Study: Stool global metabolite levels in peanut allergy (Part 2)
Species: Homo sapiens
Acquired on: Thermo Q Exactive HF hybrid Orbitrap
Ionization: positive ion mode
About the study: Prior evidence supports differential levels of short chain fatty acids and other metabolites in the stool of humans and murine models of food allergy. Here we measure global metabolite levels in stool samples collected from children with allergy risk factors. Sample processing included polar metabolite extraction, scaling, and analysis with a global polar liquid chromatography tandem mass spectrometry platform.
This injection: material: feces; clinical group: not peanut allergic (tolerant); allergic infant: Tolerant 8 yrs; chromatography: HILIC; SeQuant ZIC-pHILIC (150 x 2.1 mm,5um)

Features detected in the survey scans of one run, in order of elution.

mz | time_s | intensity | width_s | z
130.0867 | 280 | 7.0e5 | 23 | -
201.1238 | 280 | 5.6e5 | 27 | 1
306.1170 | 280 | 2.7e5 | 30 | -
240.1354 | 280 | 1.8e5 | 26 | -
80.0635 | 281 | 1.8e5 | 18 | -
80.0376 | 281 | 1.5e5 | 11 | -
123.0560 | 281 | 1.5e5 | 13 | -
171.0769 | 282 | 2.8e5 | 34 | -
201.1604 | 282 | 1.7e5 | 15 | -
90.0556 | 284 | 1.4e5 | 24 | -
235.1805 | 285 | 6.1e5 | 31 | -
216.0884 | 285 | 1.5e5 | 13 | -
245.1497 | 286 | 6.0e5 | 35 | -
238.1079 | 286 | 4.9e5 | 39 | -
176.0921 | 286 | 4.8e5 | 25 | -
151.0621 | 286 | 4.1e5 | 20 | -
213.1238 | 286 | 2.3e5 | 16 | -
213.0989 | 286 | 2.3e5 | 26 | -
80.0372 | 286 | 2.2e5 | 12 | -
155.0820 | 286 | 2.0e5 | 27 | -
163.1334 | 286 | 1.9e5 | 15 | -
224.1283 | 286 | 1.8e5 | 38 | -
234.1347 | 286 | 1.8e5 | 24 | -
195.1232 | 286 | 1.6e5 | 9 | -
236.0937 | 288 | 1.9e5 | 34 | -
128.1075 | 288 | 1.7e5 | 18 | -
153.0663 | 288 | 1.4e5 | 22 | -
204.1427 | 289 | 3.1e5 | 18 | -
214.1079 | 289 | 2.7e5 | 58 | -
255.0853 | 289 | 1.7e5 | 18 | -
98.0607 | 290 | 3.7e5 | 20 | -
151.0618 | 290 | 3.0e5 | 25 | -
211.1334 | 290 | 2.9e5 | 17 | -
319.1300 | 290 | 2.0e5 | 36 | -
191.0459 | 290 | 1.6e5 | 7 | -
120.0663 | 290 | 1.5e5 | 17 | -
310.1492 | 290 | 1.5e5 | 35 | -
114.0555 | 292 | 5.7e5 | 21 | -
175.1162 | 292 | 3.7e5 | 47 | -
254.1034 | 292 | 2.2e5 | 42 | -
